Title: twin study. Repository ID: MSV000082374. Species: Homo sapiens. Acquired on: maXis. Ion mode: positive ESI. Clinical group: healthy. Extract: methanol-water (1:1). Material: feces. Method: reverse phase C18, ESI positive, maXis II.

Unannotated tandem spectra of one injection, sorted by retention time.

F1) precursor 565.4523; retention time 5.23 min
(81.075 10)
(121.100 33)
(137.093 10)
(145.109 10)
(149.137 10)
(177.157 17)
(189.169 11)
(209.149 17)
(264.198 12)
(271.167 13)
(323.276 9)
(324.282 9)
(341.276 12)
(359.296 100)
(360.288 17)
(518.380 9)
(562.440 10)
(563.353 12)

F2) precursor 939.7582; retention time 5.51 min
(321.209 19)
(322.214 4)
(339.221 100)
(340.224 19)
(345.239 7)
(357.232 74)
(358.235 15)
(375.243 27)
(376.244 5)
(639.488 76)
(640.493 30)
(641.491 4)

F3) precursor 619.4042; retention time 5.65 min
(107.050 3)
(113.129 3)
(141.982 3)
(175.035 3)
(321.241 34)
(339.264 3)
(364.209 3)
(385.136 3)
(494.144 3)
(561.396 26)
(561.474 5)
(562.407 6)
(563.434 4)
(583.441 3)
(616.397 3)
(616.446 4)
(617.396 6)
(619.402 100)

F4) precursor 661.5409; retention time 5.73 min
(319.198 2)
(321.241 100)
(322.245 15)
(363.288 19)
(364.264 3)
(364.290 3)

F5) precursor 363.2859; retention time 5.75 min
(170.101 9)
(178.162 11)
(190.998 11)
(263.237 8)
(274.063 11)
(310.205 10)
(344.211 14)
(348.332 15)
(361.162 8)
(361.302 10)
(363.291 100)

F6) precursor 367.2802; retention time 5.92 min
(131.933 12)
(135.112 12)
(137.135 10)
(139.110 8)
(143.009 8)
(151.073 16)
(152.023 8)
(157.122 8)
(171.032 18)
(174.995 7)
(178.033 8)
(180.987 9)
(186.992 13)
(277.079 9)
(350.349 9)
(364.930 8)
(365.326 13)
(367.282 100)

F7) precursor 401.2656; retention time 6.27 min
(107.084 9)
(120.085 11)
(134.013 8)
(149.101 7)
(198.185 5)
(224.147 7)
(286.177 9)
(295.202 6)
(399.306 8)
(401.270 100)

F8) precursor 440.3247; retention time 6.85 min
(82.074 3)
(86.090 2)
(118.967 2)
(135.049 4)
(158.035 5)
(172.997 3)
(175.995 3)
(191.003 2)
(199.073 4)
(208.035 3)
(282.161 2)
(283.249 3)
(305.273 8)
(309.125 3)
(313.260 3)
(313.279 3)
(426.334 2)
(440.327 100)

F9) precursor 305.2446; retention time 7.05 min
(83.081 49)
(91.053 54)
(105.074 100)
(143.966 44)
(176.145 28)
(222.194 33)
(245.195 32)
(270.019 42)
(274.097 25)
(302.220 19)

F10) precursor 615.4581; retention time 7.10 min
(149.090 2)
(149.134 2)
(184.082 2)
(187.149 2)
(281.240 3)
(287.128 3)
(333.192 2)
(337.235 2)
(339.265 3)
(354.188 3)
(577.487 3)
(597.440 5)
(611.478 3)
(612.357 3)
(612.432 13)
(613.322 3)
(613.443 100)
(615.461 93)

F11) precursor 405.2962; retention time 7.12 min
(125.023 9)
(163.146 10)
(306.239 8)
(331.211 19)
(339.218 7)
(358.242 7)
(363.316 4)
(403.272 17)
(405.293 100)

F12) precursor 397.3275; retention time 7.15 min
(85.063 12)
(107.069 7)
(132.100 8)
(133.099 9)
(151.151 5)
(201.123 5)
(243.025 6)
(269.087 7)
(322.264 3)
(336.185 4)
(339.184 6)
(397.326 100)

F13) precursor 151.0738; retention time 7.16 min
(108.958 5)
(118.972 7)
(123.044 12)
(123.074 13)
(129.043 11)
(151.075 100)

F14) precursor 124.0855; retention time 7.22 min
(79.979 7)
(81.068 6)
(105.937 6)
(115.964 11)
(124.086 100)

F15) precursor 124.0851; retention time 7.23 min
(123.085 20)
(124.037 18)
(124.085 100)

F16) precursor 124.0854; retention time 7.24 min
(123.089 18)
(124.085 100)

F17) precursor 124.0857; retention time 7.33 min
(83.059 10)
(84.052 14)
(97.027 16)
(124.088 100)

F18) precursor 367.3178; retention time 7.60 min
(96.090 5)
(109.065 8)
(109.105 9)
(111.112 5)
(153.090 5)
(161.126 3)
(175.158 6)
(181.085 6)
(201.018 6)
(201.120 5)
(303.178 7)
(305.158 6)
(365.264 4)
(367.321 100)

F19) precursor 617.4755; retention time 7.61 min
(199.021 1)
(335.221 2)
(337.236 3)
(339.247 1)
(614.448 2)
(615.461 33)
(617.477 100)

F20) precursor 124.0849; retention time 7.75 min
(95.083 8)
(108.044 11)
(124.086 100)

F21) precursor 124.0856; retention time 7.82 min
(83.059 26)
(124.084 100)

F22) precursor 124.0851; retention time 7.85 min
(83.058 7)
(124.085 100)

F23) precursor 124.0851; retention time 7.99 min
(123.089 11)
(124.038 8)
(124.082 100)

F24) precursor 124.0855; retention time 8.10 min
(83.057 4)
(124.087 100)

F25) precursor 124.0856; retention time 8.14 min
(78.050 6)
(83.059 12)
(124.085 100)

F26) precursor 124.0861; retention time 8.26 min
(97.076 7)
(124.085 100)

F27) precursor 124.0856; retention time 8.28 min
(83.058 12)
(107.059 4)
(124.087 100)

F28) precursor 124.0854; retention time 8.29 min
(82.064 6)
(83.059 5)
(84.041 6)
(124.083 100)

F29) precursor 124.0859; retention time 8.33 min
(83.056 7)
(124.086 100)

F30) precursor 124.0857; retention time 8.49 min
(83.060 12)
(124.083 100)

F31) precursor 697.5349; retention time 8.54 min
(121.100 10)
(191.009 7)
(211.144 7)
(216.142 6)
(221.188 6)
(224.130 6)
(265.265 5)
(294.253 7)
(323.256 19)
(324.258 7)
(339.252 7)
(389.275 6)
(397.268 6)
(414.298 54)
(415.300 8)
(659.469 6)
(695.518 12)
(697.540 100)

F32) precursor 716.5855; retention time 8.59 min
(76.040 5)
(145.102 4)
(159.118 3)
(161.129 3)
(163.145 2)
(187.147 4)
(191.145 2)
(213.168 4)
(226.148 3)
(283.265 9)
(305.250 3)
(323.275 5)
(341.285 11)
(342.287 4)
(416.315 100)
(417.321 18)
(418.318 3)
(577.342 2)

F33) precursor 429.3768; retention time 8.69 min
(123.078 6)
(135.076 6)
(149.094 6)
(163.112 29)
(165.091 81)
(166.095 8)
(175.114 8)
(177.093 20)
(205.129 6)
(219.137 12)
(233.160 6)
(289.216 7)
(304.243 8)
(317.246 7)
(331.263 6)
(387.328 7)
(411.379 8)
(429.376 100)

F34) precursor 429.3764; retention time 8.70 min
(163.111 11)
(164.118 3)
(165.091 56)
(166.091 4)
(175.109 3)
(177.091 7)
(205.123 8)
(215.142 3)
(219.142 5)
(220.147 3)
(233.155 4)
(261.181 4)
(289.216 3)
(303.234 4)
(331.273 3)
(373.319 3)
(411.367 6)
(429.376 100)

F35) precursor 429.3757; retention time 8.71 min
(95.085 4)
(137.094 3)
(149.097 6)
(163.111 19)
(165.091 68)
(166.095 5)
(177.090 8)
(180.111 3)
(191.106 8)
(205.123 5)
(219.141 5)
(233.154 5)
(247.168 7)
(275.201 7)
(289.225 3)
(345.287 4)
(373.327 4)
(429.377 100)

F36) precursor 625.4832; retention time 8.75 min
(121.103 3)
(175.111 2)
(175.137 2)
(181.063 2)
(247.137 3)
(303.197 2)
(307.283 2)
(346.254 2)
(355.256 2)
(410.891 2)
(447.305 2)
(587.514 4)
(605.550 3)
(606.524 3)
(622.063 2)
(622.448 2)
(623.473 30)
(625.485 100)

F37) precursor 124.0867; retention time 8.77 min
(84.043 4)
(124.087 100)

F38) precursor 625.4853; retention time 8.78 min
(137.138 3)
(173.124 2)
(175.123 3)
(185.118 4)
(263.246 5)
(279.232 3)
(317.205 2)
(345.243 2)
(522.427 3)
(541.470 3)
(542.474 3)
(587.403 3)
(587.519 5)
(605.515 3)
(623.367 3)
(623.466 27)
(623.548 4)
(625.489 100)

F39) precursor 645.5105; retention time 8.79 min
(87.096 5)
(175.125 3)
(179.182 4)
(182.092 3)
(225.168 4)
(228.173 5)
(267.105 3)
(301.217 3)
(337.242 5)
(341.199 4)
(365.264 9)
(388.748 3)
(438.300 3)
(622.901 4)
(642.487 4)
(643.481 14)
(643.566 4)
(645.515 100)

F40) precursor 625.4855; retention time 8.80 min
(105.072 3)
(190.119 1)
(224.168 2)
(263.235 3)
(271.252 2)
(279.237 2)
(299.270 2)
(334.322 2)
(341.203 2)
(343.228 2)
(463.377 2)
(491.412 2)
(587.518 2)
(597.878 2)
(605.532 2)
(607.467 2)
(623.472 19)
(625.487 100)

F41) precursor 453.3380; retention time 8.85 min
(187.038 100)
(188.040 10)
(205.049 9)
(453.338 74)

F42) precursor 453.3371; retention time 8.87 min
(187.038 98)
(188.041 8)
(205.048 5)
(453.338 100)

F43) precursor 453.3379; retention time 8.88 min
(187.037 100)
(188.043 9)
(189.044 2)
(205.051 5)
(453.339 85)

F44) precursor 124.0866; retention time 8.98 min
(83.062 3)
(124.086 100)

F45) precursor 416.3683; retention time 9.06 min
(97.065 2)
(122.074 3)
(123.083 7)
(150.070 5)
(151.076 33)
(152.081 5)
(165.092 2)
(176.079 2)
(177.093 5)
(178.104 3)
(191.109 10)
(192.113 5)
(201.127 2)
(205.121 6)
(206.129 3)
(359.186 3)
(414.294 2)
(416.368 100)

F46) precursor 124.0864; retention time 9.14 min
(83.059 4)
(124.086 100)

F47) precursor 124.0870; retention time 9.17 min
(83.059 4)
(124.087 100)

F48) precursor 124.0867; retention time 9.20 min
(97.077 3)
(124.086 100)

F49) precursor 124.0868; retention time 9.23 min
(83.059 11)
(124.087 100)

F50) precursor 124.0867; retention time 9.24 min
(123.051 6)
(123.088 14)
(124.049 6)
(124.087 100)

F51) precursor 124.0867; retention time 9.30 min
(83.058 3)
(124.087 100)

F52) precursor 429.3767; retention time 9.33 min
(143.084 3)
(163.115 10)
(164.086 3)
(165.092 60)
(166.093 5)
(187.110 3)
(191.110 4)
(201.131 6)
(205.121 7)
(215.148 3)
(219.139 7)
(233.153 5)
(275.202 4)
(289.219 6)
(331.264 3)
(373.315 5)
(401.337 3)
(429.376 100)

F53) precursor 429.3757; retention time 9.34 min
(85.101 3)
(97.103 3)
(137.095 4)
(163.112 10)
(165.092 60)
(166.094 8)
(177.092 7)
(187.112 3)
(205.125 9)
(206.126 3)
(219.140 7)
(275.204 3)
(289.217 4)
(317.255 3)
(401.341 3)
(411.363 5)
(427.310 4)
(429.377 100)

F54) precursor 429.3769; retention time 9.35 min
(95.086 3)
(149.095 3)
(163.110 8)
(165.092 40)
(166.097 7)
(175.109 2)
(191.108 5)
(201.128 4)
(203.149 3)
(205.123 7)
(219.138 7)
(233.159 2)
(247.168 3)
(261.195 3)
(289.223 4)
(303.232 3)
(411.370 5)
(429.376 100)

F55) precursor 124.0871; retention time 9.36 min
(123.091 20)
(123.334 2)
(124.037 7)
(124.087 100)

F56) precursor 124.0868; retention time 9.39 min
(107.063 5)
(124.086 100)

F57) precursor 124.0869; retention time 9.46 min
(83.059 8)
(124.086 100)

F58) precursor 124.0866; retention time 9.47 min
(83.060 12)
(124.086 100)

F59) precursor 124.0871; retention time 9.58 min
(83.057 4)
(124.088 100)

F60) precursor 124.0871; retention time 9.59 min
(83.059 9)
(124.087 100)
